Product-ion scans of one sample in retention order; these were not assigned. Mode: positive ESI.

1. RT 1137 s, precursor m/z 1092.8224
1074.880 (0.20)
961.854 (0.04)
943.880 (0.03)
645.543 (0.04)
641.466 (0.08)
627.442 (1.00)
623.578 (0.02)
609.444 (0.36)
591.391 (0.04)
558.386 (0.05)

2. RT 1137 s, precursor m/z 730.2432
575.502 (0.48)
311.097 (0.07)
251.237 (0.02)
237.079 (1.00)
184.073 (0.22)
163.060 (0.03)

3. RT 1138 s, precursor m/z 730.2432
712.677 (0.03)
711.644 (0.04)
681.868 (0.03)
681.199 (1.00)
575.623 (0.24)
237.086 (0.13)

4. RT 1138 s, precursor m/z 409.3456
391.334 (1.00)
373.411 (0.11)
351.333 (0.27)
325.181 (0.52)
311.150 (0.24)
299.187 (0.10)
293.165 (0.11)
285.189 (0.11)
273.193 (0.70)
271.165 (0.63)
269.140 (0.42)
255.206 (0.12)
253.138 (0.12)
219.139 (0.10)
217.181 (0.16)
203.166 (0.14)
191.097 (0.12)
189.183 (0.47)
175.084 (0.16)
173.041 (0.18)
135.039 (0.10)
133.051 (0.26)

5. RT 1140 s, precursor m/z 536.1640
503.107 (0.02)
415.036 (0.40)
359.028 (0.06)
355.069 (0.02)
344.976 (0.09)
341.017 (0.16)
326.965 (0.14)
299.061 (0.37)
281.050 (1.00)
239.094 (0.02)
223.063 (0.09)
221.084 (0.12)
149.045 (0.28)
147.065 (0.22)

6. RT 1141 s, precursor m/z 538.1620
417.034 (0.65)
416.036 (0.11)
415.035 (0.09)
361.025 (0.07)
346.973 (0.12)
343.015 (0.20)
342.017 (0.06)
341.017 (0.08)
328.962 (0.19)
326.965 (0.06)
301.058 (0.37)
300.061 (0.15)
299.061 (0.31)
283.048 (1.00)
282.051 (0.40)
281.050 (0.84)
223.069 (0.09)
221.084 (0.14)
151.041 (0.12)
149.062 (0.10)
149.045 (0.44)
147.065 (0.35)

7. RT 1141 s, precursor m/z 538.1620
521.097 (1.00)
520.059 (0.09)
505.115 (0.40)
504.222 (0.04)
283.011 (0.12)
282.016 (0.05)
281.002 (0.09)

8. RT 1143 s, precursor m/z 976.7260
755.629 (0.03)
754.869 (0.02)
565.542 (1.00)
547.492 (0.10)
529.531 (0.05)

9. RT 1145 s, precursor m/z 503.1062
415.036 (0.45)
359.028 (0.10)
344.976 (0.23)
341.017 (0.25)
326.965 (0.40)
299.061 (0.36)
281.050 (1.00)
239.094 (0.05)
221.084 (0.27)
167.055 (0.04)
149.045 (0.68)
147.065 (0.54)

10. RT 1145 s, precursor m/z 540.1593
419.032 (0.58)
418.034 (0.19)
417.034 (0.19)
345.012 (0.12)
343.014 (0.13)
330.961 (0.10)
328.962 (0.11)
303.055 (0.17)
302.058 (0.13)
301.058 (0.37)
300.061 (0.10)
299.060 (0.11)
285.045 (0.38)
284.048 (0.37)
283.048 (1.00)
282.051 (0.29)
281.051 (0.27)
223.079 (0.10)
151.041 (0.29)
149.062 (0.18)
149.044 (0.33)
147.065 (0.25)

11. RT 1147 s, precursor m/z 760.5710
498.378 (0.06)
186.077 (0.10)
185.077 (0.24)
184.073 (1.00)

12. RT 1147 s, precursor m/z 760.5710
742.735 (0.04)
702.552 (0.03)
500.449 (0.09)
499.399 (0.02)
498.403 (0.29)
496.393 (0.07)
482.405 (0.04)
480.427 (0.11)
478.382 (0.03)
186.010 (0.10)
185.020 (0.24)
184.033 (1.00)

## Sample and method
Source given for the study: soil microbial community
Instrument: LTQ Orbitrap Velos Pro
Material: arid grassland soil
Time: 90 min after wet-up
Method: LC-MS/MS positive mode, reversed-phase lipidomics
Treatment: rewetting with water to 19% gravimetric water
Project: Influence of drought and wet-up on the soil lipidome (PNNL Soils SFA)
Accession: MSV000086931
